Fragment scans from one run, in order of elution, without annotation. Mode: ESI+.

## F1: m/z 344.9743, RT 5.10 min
327.147:100 328.181:62 329.080:18 326.223:16 151.065:6 309.225:4 315.039:4 300.209:4

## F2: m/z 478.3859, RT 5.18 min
436.846:100 461.876:19 437.825:16 454.841:15 383.929:9 418.883:7

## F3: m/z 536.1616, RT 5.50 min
299.060:100 281.049:66 149.044:45 415.033:35 344.974:23 359.026:15 167.054:14 395.855:13 221.083:11 223.062:9 341.016:8 324.885:6 520.916:6 418.870:5 376.885:5 239.093:5

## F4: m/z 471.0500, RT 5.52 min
336.982:100 241.000:81 222.989:69 174.969:53 357.061:40 211.004:27 192.979:26 355.046:21 267.030:17 279.031:16 296.032:15 337.035:15 325.036:13 144.958:12 265.015:12 237.020:12 339.051:12 204.979:11 186.969:10 295.026:9 136.953:9 162.968:8 396.858:8 307.025:8 297.041:8 253.015:7 164.985:6 301.014:5 242.995:5 266.023:5 119.085:5 134.975:5 146.974:5 183.009:5 202.964:5 148.953:5

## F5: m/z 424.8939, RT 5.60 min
158.892:100 407.095:22 406.160:11 330.814:11 310.839:8 383.886:6 408.029:4

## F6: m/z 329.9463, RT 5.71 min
312.076:100 311.222:41 288.978:37 312.976:23 299.200:6 253.914:5 251.937:5 320.271:4 215.078:4 253.066:4

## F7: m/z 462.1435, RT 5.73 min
445.018:100 444.008:47 420.823:34 367.890:34 427.163:12 348.006:10 368.960:7 403.009:6 418.238:6 419.967:6 445.994:5 386.068:5 432.202:5

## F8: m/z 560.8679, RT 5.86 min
158.940:100 543.244:84 544.025:45 447.047:39 531.327:27 542.248:25 525.121:22 517.204:18 424.855:17 466.999:17 520.032:16 552.793:14 551.623:13 449.148:13 530.396:12 489.147:10 516.353:8 529.427:8 519.140:8 537.999:6 501.179:6 473.208:6 503.588:6 515.319:5 504.354:5 514.328:5 533.184:4 541.316:4 539.054:4 513.368:4

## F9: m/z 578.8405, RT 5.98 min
561.237:100 158.908:71 562.132:29 560.402:27 464.959:22 549.290:19 563.163:16 535.277:13 570.507:12 537.993:11 543.357:10 485.047:8 518.285:7 569.784:7 544.208:7 519.121:7 393.118:6 534.259:5 447.014:5 469.372:5 473.316:5 445.105:5 548.299:5 556.220:4 504.602:4 573.117:4 537.081:4 550.425:4 506.424:4 221.109:4

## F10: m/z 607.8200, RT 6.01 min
590.725:100 591.435:20 589.351:8 493.073:5 494.075:5

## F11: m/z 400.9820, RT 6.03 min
383.183:100 201.057:46 329.132:39 384.166:26 371.175:22 359.967:19 311.212:18 392.703:15 385.992:15 306.972:14 300.185:13 327.282:13 299.104:12 355.186:11 301.128:11 341.093:10 255.152:9 369.205:7 328.376:7 325.084:7 287.184:7 365.183:7 360.886:7 366.123:6 357.105:6 283.156:5 358.974:5 251.176:5 343.118:4 199.109:4 373.087:4

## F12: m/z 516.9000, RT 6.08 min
475.867:100 499.873:30 499.181:19 493.866:13 402.869:6 474.827:5 498.182:4

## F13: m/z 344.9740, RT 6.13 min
327.121:100 326.146:27 328.951:16 250.965:13 328.109:11 285.062:7 299.188:7 313.178:6 309.228:5 275.171:5

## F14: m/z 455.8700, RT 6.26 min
438.756:100 425.199:21 395.208:14 361.798:13 437.393:12 414.844:7 341.168:6 426.201:5 446.524:5 342.086:4 421.179:4

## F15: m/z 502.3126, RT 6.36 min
485.167:100 461.878:64 484.256:62 460.849:62 361.307:31 493.551:31 485.865:14 407.921:13 388.054:13 472.081:13 415.183:11 479.958:10 458.204:8 442.197:7 389.064:7 467.291:6 478.851:6 459.928:6 409.041:6 459.249:5 456.200:5 281.013:5 466.147:5 428.905:4 473.015:4

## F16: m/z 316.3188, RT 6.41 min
298.102:100 316.314:62 299.085:54 240.140:14 211.148:11 270.107:8 274.957:7 286.057:7 201.925:6 281.155:6 223.072:4 272.124:4 308.071:4

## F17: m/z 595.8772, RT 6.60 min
554.894:100 579.000:74 578.207:32 577.360:20 481.893:12 572.857:10 565.093:8 551.468:7 587.435:7 561.344:5 552.281:5 586.454:5 502.023:4 537.203:4 501.255:4

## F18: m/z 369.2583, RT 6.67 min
299.100:100 255.088:98 351.148:27 209.021:26 165.040:24 195.035:23 277.194:9 247.103:8 323.170:8 327.091:7 241.099:6 352.179:6 275.119:4

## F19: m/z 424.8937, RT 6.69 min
158.926:100 407.145:53 406.187:25 408.025:11 383.809:10 311.074:9 330.940:7 389.231:6 415.888:5 365.007:5

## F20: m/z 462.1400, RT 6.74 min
445.061:100 444.103:61 427.179:24 420.788:24 367.882:15 432.302:15 452.973:8 401.897:7 453.877:7 348.117:5 403.087:5 418.206:5 438.962:4 416.254:4

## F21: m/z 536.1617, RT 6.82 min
299.060:100 281.049:63 149.044:46 415.033:35 344.974:25 167.054:14 359.026:14 520.915:12 221.083:11 223.062:9 341.015:9 239.093:6

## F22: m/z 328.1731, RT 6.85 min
268.976:100 310.037:62 233.035:55 310.061:36 153.068:26 251.044:21 165.087:17 312.937:15 267.991:14 287.004:13 293.014:12 234.043:12 309.061:10 310.141:10 158.869:9 109.101:8 156.922:8 209.936:8

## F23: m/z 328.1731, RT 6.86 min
311.104:100 310.138:56 209.031:7 251.966:7 293.112:6 282.160:6 255.028:5 251.032:4

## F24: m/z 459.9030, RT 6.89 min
418.848:100 443.050:23 442.172:21 436.862:18 415.201:12 429.228:12 441.299:11 430.314:6 403.298:4

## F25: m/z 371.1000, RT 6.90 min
165.087:100 285.008:98 301.116:53 166.091:44 195.098:44 355.066:33 233.149:25 371.102:25 255.155:24 256.157:23 353.172:18 163.072:14 196.102:13 133.085:13 151.071:13 221.149:12 209.113:11 231.133:10 91.057:10 248.168:9 166.080:7 300.184:7 335.162:6 335.216:6 139.071:6 281.047:6 329.075:6 278.179:6 119.007:6 179.065:5 149.043:5 245.149:5 268.976:5 299.092:4 268.261:4 299.055:4

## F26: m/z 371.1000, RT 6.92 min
355.024:100 353.140:31 259.148:15 354.167:7 300.254:6 241.081:5 301.081:4 146.971:4 128.963:4 256.189:4

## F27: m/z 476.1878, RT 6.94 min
459.185:100 420.302:63 458.121:31 434.921:21 445.247:15 419.164:14 362.010:13 441.183:11 459.924:8 364.217:7 381.986:6 400.184:6 382.897:5 440.222:5 467.687:5 363.118:4

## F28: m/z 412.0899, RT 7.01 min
412.091:100 394.227:71 395.149:53 323.183:14 330.051:13 227.069:13 393.294:10 403.660:9 298.066:8 342.259:6 368.136:6 384.118:6 377.247:5 340.018:5 366.310:5 370.994:5 402.376:4 391.211:4 376.374:4 352.104:4 370.096:4 337.235:4 380.271:3 396.998:3

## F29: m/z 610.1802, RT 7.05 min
355.067:100 285.007:33 221.083:27 299.059:21 281.049:13 149.044:13 239.093:12 400.981:9 415.033:8 418.992:6 344.975:6 167.054:4

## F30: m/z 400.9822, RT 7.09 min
383.196:100 201.014:40 371.183:33 329.196:32 385.962:19 384.104:18 355.209:15 300.183:13 311.174:12 365.268:12 227.133:12 255.145:12 299.188:10 287.137:8 301.154:8 392.040:8 212.991:7 373.122:7 354.200:5 366.194:5 359.007:5 357.057:4 307.015:4

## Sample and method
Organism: Homo sapiens
Mass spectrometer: LTQ Orbitrap Velos
Preparation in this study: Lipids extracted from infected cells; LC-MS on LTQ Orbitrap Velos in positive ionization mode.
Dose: MOI 5
Time: 12 h post-infection
Material: cells
Treatment: icSARS-CoV infection
Method: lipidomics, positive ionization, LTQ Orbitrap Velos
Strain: 2B4
Dataset: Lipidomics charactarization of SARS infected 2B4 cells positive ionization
